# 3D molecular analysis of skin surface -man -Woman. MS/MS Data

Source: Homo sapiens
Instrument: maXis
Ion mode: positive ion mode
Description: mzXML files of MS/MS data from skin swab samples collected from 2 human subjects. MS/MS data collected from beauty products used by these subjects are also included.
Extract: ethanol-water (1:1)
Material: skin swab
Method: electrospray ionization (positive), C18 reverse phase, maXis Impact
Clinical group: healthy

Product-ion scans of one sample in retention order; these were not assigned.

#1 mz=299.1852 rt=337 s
(105.067, 457)|(121.103, 553)|(125.133, 585)|(133.071, 457)
(135.119, 436)|(141.092, 415)|(209.118, 564)|(210.095, 787)
(211.106, 340)|(239.154, 319)|(241.005, 489)|(245.103, 404)
(247.135, 521)|(257.143, 532)|(257.261, 362)|(258.250, 627)
(271.156, 543)|(281.206, 415)|(282.281, 1000)|(284.292, 851)
(290.164, 394)|(297.237, 351)

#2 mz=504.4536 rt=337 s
(102.094, 627)|(133.078, 729)|(141.057, 729)|(143.108, 796)
(149.129, 712)|(150.052, 949)|(157.105, 898)|(193.017, 746)
(217.145, 796)|(223.068, 796)|(279.198, 644)|(310.309, 593)
(375.233, 712)|(408.249, 678)|(412.114, 1000)|(412.183, 729)
(431.912, 796)|(467.299, 644)|(483.300, 746)|(488.186, 695)
(501.739, 780)|(502.430, 593)

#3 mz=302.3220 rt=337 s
(92.007, 43)|(113.055, 48)|(123.081, 48)|(144.983, 45)
(153.161, 43)|(162.070, 46)|(191.109, 45)|(209.041, 43)
(221.161, 45)|(235.888, 61)|(247.971, 44)|(253.264, 44)
(254.282, 89)|(255.290, 74)|(266.286, 145)|(267.186, 43)
(282.276, 99)|(284.296, 1000)|(284.355, 48)|(285.295, 215)
(300.175, 46)|(300.225, 67)

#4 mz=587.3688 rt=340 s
(123.042, 538)|(141.132, 570)|(157.104, 473)|(223.133, 452)
(227.128, 1000)|(233.136, 570)|(261.153, 602)|(315.218, 581)
(337.216, 548)|(348.216, 452)|(355.717, 570)|(357.205, 430)
(362.206, 527)|(398.238, 516)|(399.250, 441)|(415.214, 441)
(418.261, 516)|(461.454, 548)|(471.706, 430)|(528.373, 452)
(570.333, 538)|(585.389, 538)

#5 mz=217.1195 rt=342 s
(110.074, 500)|(136.927, 643)|(140.917, 625)|(143.933, 536)
(161.126, 554)|(169.117, 1000)|(174.992, 661)|(177.176, 179)
(184.987, 482)|(187.075, 821)|(187.113, 946)

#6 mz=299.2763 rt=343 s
(96.966, 301)|(137.055, 330)|(217.195, 437)|(239.243, 466)
(252.283, 437)|(254.304, 379)|(259.984, 476)|(266.285, 369)
(271.133, 466)|(280.192, 359)|(281.179, 369)|(281.209, 417)
(282.245, 379)|(282.270, 495)|(283.165, 417)|(283.282, 311)
(284.296, 1000)|(297.240, 379)

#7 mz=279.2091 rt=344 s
(109.031, 584)|(131.955, 480)|(161.128, 636)|(182.060, 545)
(187.148, 156)|(194.130, 376)|(207.060, 273)|(219.212, 506)
(221.951, 208)|(235.955, 597)|(255.925, 688)|(263.238, 545)
(277.219, 1000)

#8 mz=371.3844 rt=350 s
(90.876, 157)|(98.981, 177)|(119.059, 197)|(135.967, 213)
(157.099, 217)|(213.021, 193)|(214.977, 181)|(241.220, 229)
(279.154, 153)|(281.253, 157)|(282.280, 1000)|(283.277, 185)
(283.306, 249)|(307.273, 213)|(308.304, 165)|(312.999, 193)
(317.700, 165)|(353.228, 181)|(354.337, 201)|(369.216, 317)
(369.256, 241)|(369.344, 317)

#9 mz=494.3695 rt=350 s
(95.086, 532)|(108.985, 489)|(166.064, 436)|(184.068, 1000)
(202.127, 553)|(210.011, 479)|(214.132, 447)|(221.978, 521)
(229.076, 521)|(275.089, 500)|(291.113, 734)|(293.184, 638)
(310.133, 713)|(317.001, 500)|(320.130, 702)|(323.175, 511)
(331.280, 543)|(333.292, 489)|(380.435, 447)|(410.136, 468)
(478.320, 511)|(491.242, 447)

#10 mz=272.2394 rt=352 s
(91.057, 461)|(98.987, 461)|(107.082, 385)|(182.073, 505)
(183.178, 450)|(215.147, 450)|(227.163, 461)|(235.201, 472)
(250.160, 615)|(252.147, 561)|(252.220, 461)|(255.195, 1000)
(256.203, 571)|(257.213, 681)|(270.219, 428)|(270.311, 527)

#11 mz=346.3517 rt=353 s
(141.087, 584)|(165.055, 596)|(208.086, 607)|(217.189, 631)
(224.011, 619)|(241.230, 596)|(245.075, 512)|(257.197, 619)
(278.928, 465)|(282.289, 607)|(285.175, 1000)|(292.299, 524)
(295.079, 631)|(303.143, 476)|(304.110, 572)|(310.309, 965)
(311.321, 655)|(315.134, 524)|(325.817, 500)|(329.315, 476)
(342.901, 488)|(344.325, 596)

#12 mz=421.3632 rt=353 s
(111.117, 421)|(121.098, 379)|(149.017, 368)|(219.056, 484)
(248.865, 463)|(249.107, 421)|(249.148, 600)|(290.984, 379)
(297.089, 379)|(301.050, 537)|(314.318, 453)|(315.134, 453)
(345.903, 347)|(373.312, 453)|(383.247, 379)|(396.108, 547)
(401.262, 368)|(406.766, 547)|(419.193, 474)|(419.205, 432)
(419.276, 411)|(419.392, 1000)

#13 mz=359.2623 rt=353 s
(97.104, 609)|(131.122, 902)|(146.059, 435)|(159.114, 554)
(179.174, 511)|(199.122, 457)|(199.140, 543)|(217.146, 913)
(249.145, 478)|(268.058, 446)|(269.248, 554)|(269.269, 467)
(270.249, 435)|(295.216, 554)|(296.295, 413)|(297.295, 587)
(321.146, 457)|(323.254, 424)|(339.185, 663)|(339.350, 478)
(357.150, 467)|(357.345, 1000)

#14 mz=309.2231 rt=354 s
(113.102, 321)|(123.042, 222)|(134.057, 296)|(139.936, 80)
(154.096, 253)|(163.108, 247)|(179.137, 161)|(185.136, 228)
(188.963, 321)|(193.127, 1000)|(194.122, 444)|(217.914, 296)
(233.191, 210)|(237.146, 290)|(245.072, 253)|(251.149, 259)
(267.173, 259)|(271.153, 259)|(290.197, 191)|(291.200, 457)
(292.195, 284)|(307.231, 833)

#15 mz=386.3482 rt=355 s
(134.948, 591)|(165.086, 455)|(166.036, 568)|(175.114, 489)
(221.039, 421)|(228.125, 602)|(245.178, 455)|(255.229, 1000)
(269.253, 966)|(269.301, 545)|(296.225, 489)|(329.206, 432)
(337.769, 523)|(341.881, 489)|(342.149, 477)|(351.351, 523)
(352.676, 477)|(367.208, 477)|(368.192, 500)|(380.179, 500)
(384.233, 455)|(384.362, 512)

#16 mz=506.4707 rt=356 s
(117.070, 940)|(165.127, 667)|(171.105, 667)|(201.066, 803)
(201.158, 878)|(213.164, 727)|(227.206, 758)|(257.139, 682)
(295.336, 682)|(337.274, 1000)|(340.190, 773)|(384.729, 878)
(393.199, 682)|(400.372, 773)|(402.355, 682)|(414.975, 758)
(426.827, 773)|(471.339, 682)|(472.351, 697)|(490.286, 682)
(503.294, 878)|(504.272, 909)

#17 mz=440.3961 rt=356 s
(91.027, 422)|(195.080, 579)|(205.160, 480)|(264.189, 412)
(265.163, 510)|(293.243, 363)|(295.243, 363)|(311.094, 392)
(313.123, 363)|(335.155, 383)|(357.151, 1000)|(370.717, 431)
(391.716, 412)|(395.202, 383)|(397.274, 412)|(422.296, 431)
(424.261, 412)|(424.310, 490)|(425.196, 422)|(427.391, 383)
(438.249, 618)|(438.304, 471)

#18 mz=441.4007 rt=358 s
(121.068, 534)|(136.916, 548)|(141.053, 562)|(195.104, 630)
(204.183, 685)|(240.983, 836)|(264.230, 548)|(291.205, 534)
(308.293, 562)|(315.158, 644)|(336.891, 562)|(337.143, 520)
(349.131, 767)|(350.184, 603)|(357.142, 507)|(358.150, 890)
(358.199, 480)|(381.278, 836)|(396.061, 794)|(399.172, 1000)
(439.154, 630)|(439.309, 657)

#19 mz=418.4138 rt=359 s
(102.094, 522)|(145.062, 609)|(146.117, 446)|(147.126, 663)
(173.160, 707)|(187.854, 511)|(191.064, 565)|(268.299, 446)
(294.324, 1000)|(299.736, 576)|(308.286, 446)|(312.321, 881)
(317.175, 989)|(325.157, 467)|(335.158, 446)|(338.343, 511)
(340.653, 489)|(356.360, 587)|(365.379, 446)|(375.182, 435)
(389.765, 533)|(412.966, 446)

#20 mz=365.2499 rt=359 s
(148.117, 444)|(151.107, 247)|(169.093, 432)|(185.177, 383)
(247.013, 432)|(257.925, 494)|(264.959, 321)|(266.224, 284)
(276.765, 716)|(292.344, 580)|(307.221, 481)|(310.905, 555)
(325.144, 1000)|(327.180, 333)|(345.237, 358)|(345.955, 420)
(347.237, 580)|(348.261, 420)|(349.120, 555)|(360.307, 309)
(361.774, 259)|(363.179, 432)

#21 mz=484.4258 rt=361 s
(198.968, 655)|(223.978, 544)|(225.975, 444)|(245.149, 489)
(255.979, 511)|(271.221, 578)|(303.264, 522)|(327.202, 466)
(355.124, 444)|(357.143, 489)|(370.141, 456)|(381.138, 544)
(396.144, 556)|(396.282, 611)|(443.175, 877)|(460.185, 456)
(462.827, 456)|(467.290, 567)|(473.861, 589)|(481.324, 678)
(482.233, 466)|(482.349, 1000)

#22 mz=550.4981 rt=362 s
(114.094, 605)|(130.126, 593)|(155.855, 506)|(177.110, 642)
(187.045, 580)|(209.156, 617)|(220.841, 741)|(235.085, 543)
(237.072, 605)|(268.302, 555)|(282.302, 531)|(312.334, 531)
(313.324, 494)|(321.214, 679)|(343.232, 506)|(355.150, 506)
(413.144, 518)|(513.354, 778)|(522.958, 506)|(547.313, 568)
(547.367, 1000)|(548.349, 518)

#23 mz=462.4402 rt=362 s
(81.102, 342)|(116.110, 290)|(128.957, 336)|(191.103, 329)
(211.097, 296)|(278.144, 276)|(285.746, 276)|(312.323, 362)
(315.207, 421)|(333.241, 316)|(353.214, 270)|(355.225, 395)
(356.368, 263)|(385.170, 434)|(400.907, 336)|(402.227, 283)
(402.730, 342)|(415.656, 290)|(433.244, 270)|(443.179, 270)
(460.057, 276)|(460.364, 1000)

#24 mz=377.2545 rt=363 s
(97.066, 860)|(133.091, 649)|(198.121, 754)|(227.060, 789)
(234.049, 702)|(239.148, 579)|(239.170, 579)|(245.075, 596)
(271.140, 860)|(279.983, 860)|(283.226, 964)|(316.163, 561)
(316.201, 684)|(334.110, 684)|(335.162, 754)|(349.213, 982)
(352.127, 649)|(353.181, 631)|(357.168, 982)|(375.215, 754)
(375.279, 947)|(375.368, 1000)

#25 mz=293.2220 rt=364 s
(103.056, 181)|(140.108, 160)|(151.099, 138)|(160.134, 1000)
(161.094, 160)|(161.862, 152)|(175.108, 167)|(209.945, 138)
(225.082, 213)|(227.149, 131)|(235.091, 152)|(237.219, 106)
(239.866, 32)|(247.195, 184)|(266.081, 117)|(273.208, 128)
(277.213, 184)|(279.231, 142)|(290.723, 117)|(291.110, 89)
(291.164, 156)|(291.188, 142)

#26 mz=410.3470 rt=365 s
(79.938, 585)|(119.092, 754)|(169.006, 585)|(172.864, 738)
(183.122, 523)|(187.118, 985)|(213.007, 800)|(261.022, 723)
(274.186, 492)|(321.999, 692)|(329.145, 462)|(347.200, 523)
(347.234, 769)|(348.967, 677)|(351.131, 477)|(355.267, 677)
(363.180, 585)|(369.205, 677)|(371.159, 754)|(387.161, 554)
(389.722, 1000)|(408.251, 661)

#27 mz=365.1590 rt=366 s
(98.983, 789)|(167.076, 549)|(209.041, 183)|(222.976, 521)
(254.225, 521)|(285.128, 746)|(287.215, 887)|(299.230, 465)
(305.253, 648)|(318.662, 620)|(319.089, 789)|(325.169, 789)
(325.229, 592)|(327.192, 1000)|(335.946, 535)|(361.911, 267)
(363.161, 366)|(363.211, 704)|(363.302, 253)

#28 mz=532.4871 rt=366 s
(114.094, 917)|(133.087, 750)|(147.121, 717)|(163.049, 767)
(177.118, 733)|(193.050, 883)|(293.212, 750)|(332.109, 817)
(359.205, 767)|(363.283, 784)|(382.373, 967)|(394.257, 767)
(426.401, 1000)|(428.189, 867)|(429.190, 733)|(443.176, 750)
(444.180, 767)|(461.185, 950)|(486.363, 750)|(490.140, 850)
(515.286, 817)|(529.418, 733)

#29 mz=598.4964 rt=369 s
(141.016, 316)|(187.110, 346)|(223.080, 361)|(251.945, 368)
(255.174, 346)|(300.967, 519)|(301.178, 331)|(345.193, 384)
(357.224, 564)|(413.274, 346)|(434.778, 338)|(441.886, 346)
(481.250, 414)|(497.193, 338)|(543.313, 316)|(575.233, 481)
(577.137, 429)|(578.146, 1000)|(579.141, 308)|(579.373, 361)
(595.842, 391)|(596.359, 368)

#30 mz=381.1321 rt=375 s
(111.035, 738)|(119.083, 723)|(175.923, 553)|(195.029, 676)
(228.182, 600)|(237.072, 922)|(246.157, 584)|(278.227, 492)
(284.214, 508)|(286.342, 553)|(294.187, 415)|(297.168, 707)
(310.340, 584)|(317.228, 584)|(321.239, 661)|(322.249, 461)
(328.113, 815)|(332.333, 430)|(353.241, 815)|(378.238, 508)
(379.246, 1000)|(379.287, 631)

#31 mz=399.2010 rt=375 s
(82.006, 180)|(84.119, 224)|(107.088, 268)|(137.135, 193)
(143.106, 193)|(158.111, 250)|(160.990, 281)|(182.974, 189)
(263.193, 215)|(283.263, 1000)|(294.324, 224)|(296.304, 193)
(299.161, 197)|(300.177, 197)|(334.252, 193)|(338.340, 215)
(341.215, 189)|(351.989, 241)|(355.207, 237)|(397.266, 184)
(397.295, 232)|(397.343, 206)

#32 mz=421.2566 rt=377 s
(89.927, 292)|(108.058, 1000)|(112.086, 528)|(121.109, 861)
(146.984, 777)|(160.995, 750)|(211.065, 583)|(221.054, 639)
(281.146, 680)|(283.195, 597)|(297.206, 333)|(315.158, 680)
(332.225, 500)|(341.270, 319)|(343.679, 722)|(354.015, 431)
(418.363, 569)|(418.390, 514)|(419.173, 569)|(419.208, 694)
(419.288, 528)|(419.393, 500)

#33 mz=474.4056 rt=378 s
(99.998, 274)|(102.096, 343)|(221.220, 251)|(236.149, 1000)
(237.156, 246)|(261.241, 263)|(265.303, 269)|(295.151, 246)
(354.686, 349)|(366.130, 240)|(392.678, 286)|(400.163, 257)
(409.207, 297)|(413.261, 251)|(433.904, 263)|(456.370, 486)
(457.372, 303)|(465.727, 326)|(466.814, 286)|(471.379, 292)
(472.399, 509)|(472.434, 331)

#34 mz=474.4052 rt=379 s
(130.062, 793)|(137.135, 776)|(175.074, 879)|(197.100, 948)
(200.135, 776)|(207.034, 827)|(220.108, 931)|(225.153, 810)
(267.921, 913)|(339.160, 845)|(366.137, 845)|(422.214, 776)
(426.305, 776)|(430.738, 793)|(441.297, 913)|(444.677, 793)
(453.105, 810)|(453.300, 776)|(457.370, 724)|(461.904, 948)
(466.659, 862)|(472.433, 1000)

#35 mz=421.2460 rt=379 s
(107.082, 80)|(115.104, 99)|(129.070, 93)|(132.104, 112)
(205.893, 93)|(222.982, 93)|(246.901, 87)|(272.889, 89)
(283.035, 87)|(325.139, 76)|(341.266, 1000)|(342.268, 239)
(343.270, 82)|(349.183, 80)|(358.342, 76)|(362.180, 108)
(367.227, 76)|(398.274, 102)|(401.190, 91)|(418.379, 80)
(418.831, 89)|(419.141, 85)

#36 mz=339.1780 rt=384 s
(107.086, 407)|(115.957, 325)|(121.105, 423)|(123.117, 431)
(142.945, 390)|(213.091, 358)|(220.159, 447)|(229.242, 350)
(260.106, 260)|(265.085, 285)|(274.133, 252)|(281.153, 293)
(293.175, 317)|(298.164, 260)|(301.144, 1000)|(302.153, 358)
(318.147, 309)|(318.314, 317)|(318.801, 358)|(324.346, 764)
(337.097, 342)|(337.202, 285)

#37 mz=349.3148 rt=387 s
(109.108, 518)|(123.113, 588)|(133.087, 1000)|(148.113, 541)
(155.178, 400)|(167.135, 529)|(177.110, 412)|(195.121, 812)
(199.063, 706)|(202.878, 365)|(243.219, 435)|(257.194, 412)
(267.228, 435)|(271.320, 435)|(278.895, 494)|(291.195, 400)
(294.130, 388)|(305.273, 647)|(306.099, 518)|(309.230, 365)
(347.155, 482)|(347.222, 412)

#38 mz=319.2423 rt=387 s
(138.851, 387)|(151.099, 1000)|(160.148, 952)|(169.024, 726)
(207.146, 839)|(219.203, 806)|(226.122, 726)|(228.228, 806)
(233.942, 677)|(277.183, 677)|(279.115, 484)|(285.965, 629)
(292.164, 581)|(301.214, 952)|(302.219, 516)|(305.267, 548)
(317.082, 613)|(317.112, 677)|(317.212, 823)

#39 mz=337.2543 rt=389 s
(91.055, 333)|(107.051, 365)|(109.066, 421)|(142.942, 302)
(151.080, 452)|(159.875, 436)|(227.206, 500)|(228.254, 286)
(240.010, 254)|(244.975, 262)|(245.196, 381)|(273.168, 325)
(274.792, 262)|(281.056, 302)|(289.188, 548)|(291.194, 1000)
(297.274, 254)|(319.223, 294)|(322.771, 357)|(334.273, 405)
(334.779, 460)|(335.219, 484)

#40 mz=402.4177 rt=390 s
(99.041, 377)|(102.094, 320)|(121.098, 459)|(184.060, 410)
(223.139, 451)|(239.200, 525)|(249.965, 312)|(283.270, 525)
(305.232, 385)|(316.846, 312)|(340.363, 1000)|(354.221, 344)
(360.232, 344)|(364.805, 320)|(370.089, 320)|(372.086, 369)
(372.201, 377)|(384.394, 336)|(385.342, 328)|(390.319, 361)
(400.330, 377)|(400.373, 615)

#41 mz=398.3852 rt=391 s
(107.086, 640)|(119.086, 674)|(120.093, 604)|(135.115, 582)
(141.071, 523)|(144.060, 558)|(190.180, 489)|(207.107, 582)
(227.056, 500)|(263.143, 721)|(281.847, 651)|(309.279, 1000)
(310.284, 570)|(310.309, 872)|(311.270, 512)|(311.314, 535)
(314.907, 489)|(318.264, 570)|(329.210, 558)|(331.170, 535)
(357.160, 523)|(379.287, 558)

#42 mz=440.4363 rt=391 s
(102.094, 426)|(167.058, 194)|(176.155, 194)|(193.075, 185)
(241.060, 190)|(246.291, 185)|(248.934, 208)|(277.143, 180)
(283.262, 1000)|(297.223, 180)|(340.322, 208)|(371.163, 232)
(392.721, 242)|(393.325, 227)|(396.389, 208)|(402.155, 232)
(403.286, 251)|(425.841, 237)|(437.238, 227)|(438.254, 194)
(438.358, 208)|(438.746, 355)

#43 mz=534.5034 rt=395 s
(114.092, 511)|(133.093, 479)|(164.067, 511)|(199.125, 521)
(280.919, 427)|(286.018, 594)|(294.204, 531)|(297.192, 406)
(319.223, 427)|(335.194, 417)|(363.278, 406)|(365.136, 521)
(379.194, 489)|(384.371, 688)|(439.738, 438)|(446.533, 615)
(451.720, 500)|(485.568, 562)|(531.391, 417)|(532.306, 427)
(532.363, 698)|(532.445, 1000)

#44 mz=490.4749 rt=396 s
(124.077, 680)|(174.017, 792)|(189.165, 1000)|(199.136, 806)
(220.144, 806)|(245.184, 778)|(273.185, 722)|(320.961, 597)
(382.110, 625)|(386.976, 708)|(390.743, 583)|(391.802, 611)
(399.056, 653)|(401.226, 667)|(407.340, 680)|(428.518, 695)
(430.159, 583)|(436.331, 695)|(450.364, 583)|(459.558, 764)
(487.847, 583)|(488.775, 625)

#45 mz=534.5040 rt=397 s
(133.087, 518)|(139.078, 563)|(144.074, 575)|(153.095, 575)
(160.135, 655)|(181.060, 678)|(221.762, 701)|(275.218, 506)
(293.249, 552)|(336.267, 575)|(439.248, 655)|(450.660, 621)
(455.310, 540)|(471.305, 506)|(502.777, 609)|(523.199, 506)
(523.263, 563)|(525.838, 586)|(531.360, 770)|(531.378, 655)
(532.320, 839)|(532.376, 1000)

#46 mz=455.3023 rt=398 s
(186.031, 361)|(225.001, 389)|(243.156, 398)|(254.139, 454)
(269.105, 472)|(272.189, 398)|(277.090, 380)|(307.378, 370)
(315.182, 602)|(319.671, 444)|(339.295, 546)|(342.050, 565)
(348.153, 426)|(355.225, 361)|(377.267, 537)|(396.152, 491)
(433.120, 389)|(442.308, 370)|(453.234, 759)|(453.293, 1000)
(453.731, 620)|(453.795, 518)

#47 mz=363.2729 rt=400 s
(81.059, 343)|(123.115, 336)|(143.001, 308)|(189.122, 343)
(205.859, 254)|(225.111, 315)|(232.068, 295)|(265.147, 260)
(275.172, 308)|(280.273, 308)|(283.128, 377)|(283.152, 315)
(297.185, 349)|(320.266, 254)|(322.264, 274)|(325.185, 377)
(336.406, 377)|(343.232, 267)|(348.967, 254)|(351.168, 301)
(361.154, 254)|(361.235, 1000)

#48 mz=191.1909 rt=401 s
(106.080, 725)|(109.110, 1000)|(135.122, 667)|(163.146, 882)
(181.097, 980)

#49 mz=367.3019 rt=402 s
(107.072, 563)|(111.844, 538)|(157.961, 625)|(161.086, 600)
(195.105, 725)|(199.028, 950)|(209.084, 662)|(265.154, 625)
(266.159, 600)|(279.191, 550)|(283.154, 525)|(285.115, 788)
(302.786, 550)|(319.953, 525)|(324.337, 538)|(327.224, 725)
(347.193, 525)|(365.132, 775)|(365.167, 863)|(365.239, 1000)
(365.271, 650)|(365.304, 737)

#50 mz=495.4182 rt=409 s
(133.092, 765)|(145.101, 609)|(169.204, 828)|(177.110, 765)
(179.974, 625)|(193.125, 672)|(217.110, 875)|(239.160, 922)
(241.220, 797)|(257.181, 1000)|(295.106, 609)|(298.174, 687)
(310.179, 719)|(325.185, 703)|(327.202, 984)|(348.235, 656)
(384.190, 797)|(433.302, 719)|(458.197, 625)|(492.178, 625)
(492.442, 641)|(493.341, 969)

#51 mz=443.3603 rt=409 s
(131.083, 691)|(155.073, 836)|(167.112, 891)|(205.896, 873)
(223.088, 800)|(245.134, 782)|(254.971, 891)|(275.865, 709)
(321.713, 873)|(326.079, 854)|(331.242, 818)|(336.332, 745)
(345.211, 782)|(381.309, 709)|(385.299, 836)|(386.182, 764)
(425.344, 764)|(427.275, 836)|(441.200, 709)|(441.276, 982)
(441.375, 873)|(441.752, 1000)

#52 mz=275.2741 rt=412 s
(106.108, 963)|(174.098, 1000)|(200.129, 815)|(203.070, 815)
(208.957, 889)|(217.133, 630)|(225.048, 611)|(237.179, 667)
(238.951, 778)|(241.196, 908)|(247.958, 685)|(257.826, 352)
(257.953, 352)|(260.196, 648)|(265.211, 574)|(273.089, 593)

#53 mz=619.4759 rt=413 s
(168.104, 613)|(199.119, 675)|(317.207, 813)|(325.194, 987)
(353.734, 725)|(374.912, 638)|(405.318, 588)|(417.325, 600)
(443.439, 613)|(445.268, 625)|(460.066, 725)|(499.912, 725)
(539.090, 650)|(545.184, 638)|(568.821, 725)|(573.329, 613)
(583.115, 625)|(586.841, 1000)|(595.755, 775)|(616.359, 813)
(616.607, 713)|(617.355, 600)

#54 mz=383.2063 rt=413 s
(117.055, 576)|(142.939, 471)|(194.052, 447)|(217.078, 353)
(240.140, 435)|(245.888, 459)|(265.305, 412)|(265.828, 353)
(271.205, 388)|(273.027, 459)|(315.006, 400)|(322.217, 424)
(324.321, 1000)|(325.185, 424)|(339.226, 482)|(341.211, 776)
(342.215, 447)|(343.221, 353)|(359.215, 565)|(363.313, 600)
(381.305, 835)|(381.377, 435)

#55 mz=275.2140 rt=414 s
(271.927, 164)|(273.095, 1000)|(273.178, 507)

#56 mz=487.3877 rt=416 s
(115.089, 740)|(147.109, 603)|(158.071, 575)|(210.115, 1000)
(228.757, 603)|(231.992, 699)|(256.240, 699)|(261.192, 657)
(263.187, 575)|(277.216, 589)|(338.284, 699)|(355.271, 767)
(364.186, 603)|(380.055, 657)|(409.206, 616)|(409.343, 685)
(424.179, 603)|(428.073, 603)|(437.375, 753)|(459.294, 630)
(469.112, 589)|(485.343, 712)

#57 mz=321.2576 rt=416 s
(106.053, 603)|(121.985, 535)|(151.109, 973)|(160.140, 630)
(177.121, 699)|(178.131, 548)|(184.114, 562)|(225.999, 562)
(229.193, 576)|(233.197, 494)|(239.043, 630)|(241.205, 535)
(247.232, 658)|(251.162, 425)|(263.199, 589)|(264.193, 795)
(268.159, 494)|(275.209, 1000)|(276.213, 425)|(278.161, 795)
(319.131, 521)|(319.223, 425)

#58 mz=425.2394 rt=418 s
(105.067, 1000)|(173.134, 545)|(181.934, 522)|(187.151, 667)
(189.043, 422)|(209.121, 333)|(256.922, 433)|(287.120, 500)
(298.198, 600)|(301.268, 545)|(314.170, 511)|(365.184, 400)
(369.151, 355)|(373.131, 422)|(384.198, 422)|(385.182, 855)
(386.170, 455)|(404.201, 500)|(405.335, 322)|(416.030, 345)
(423.273, 445)|(423.356, 433)

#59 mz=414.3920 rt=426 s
(131.078, 459)|(151.075, 459)|(198.140, 478)|(227.077, 378)
(233.178, 406)|(246.194, 478)|(248.244, 433)|(278.164, 378)
(294.191, 469)|(306.673, 388)|(310.308, 1000)|(311.311, 406)
(318.154, 378)|(336.241, 396)|(350.810, 487)|(354.337, 531)
(355.162, 469)|(359.133, 450)|(371.356, 414)|(392.193, 414)
(395.372, 388)|(397.329, 442)

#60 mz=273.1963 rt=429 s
(96.087, 125)|(103.080, 142)|(105.072, 188)|(107.088, 151)
(121.098, 172)|(131.001, 230)|(131.106, 201)|(140.995, 130)
(172.080, 167)|(191.183, 184)|(211.005, 201)|(211.203, 301)
(212.214, 184)|(229.215, 264)|(230.221, 1000)|(231.223, 213)
(231.822, 167)|(247.229, 188)|(248.223, 205)|(249.235, 218)
(267.967, 163)|(271.209, 201)

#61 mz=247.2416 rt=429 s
(77.071, 253)|(117.072, 247)|(138.085, 297)|(164.151, 342)
(176.150, 304)|(186.202, 215)|(229.031, 259)|(229.213, 1000)
(230.219, 297)|(232.074, 266)|(245.093, 259)

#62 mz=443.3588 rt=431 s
(89.061, 469)|(96.087, 448)|(107.084, 511)|(211.146, 437)
(219.212, 437)|(220.900, 552)|(243.153, 511)|(265.199, 532)
(291.239, 552)|(311.290, 511)|(312.290, 927)|(329.246, 448)
(348.358, 511)|(361.165, 458)|(372.105, 469)|(378.223, 490)
(381.297, 500)|(401.238, 532)|(425.364, 490)|(441.283, 1000)
(441.330, 687)|(441.752, 490)

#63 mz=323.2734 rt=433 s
(98.987, 1000)|(111.117, 709)|(121.031, 981)|(152.858, 618)
(161.058, 800)|(168.076, 600)|(182.092, 727)|(194.982, 491)
(201.217, 273)|(210.009, 818)|(221.116, 818)|(257.960, 782)
(260.206, 582)|(277.097, 654)|(285.269, 763)|(307.277, 782)
(315.681, 691)|(321.122, 600)|(321.228, 654)|(321.271, 727)
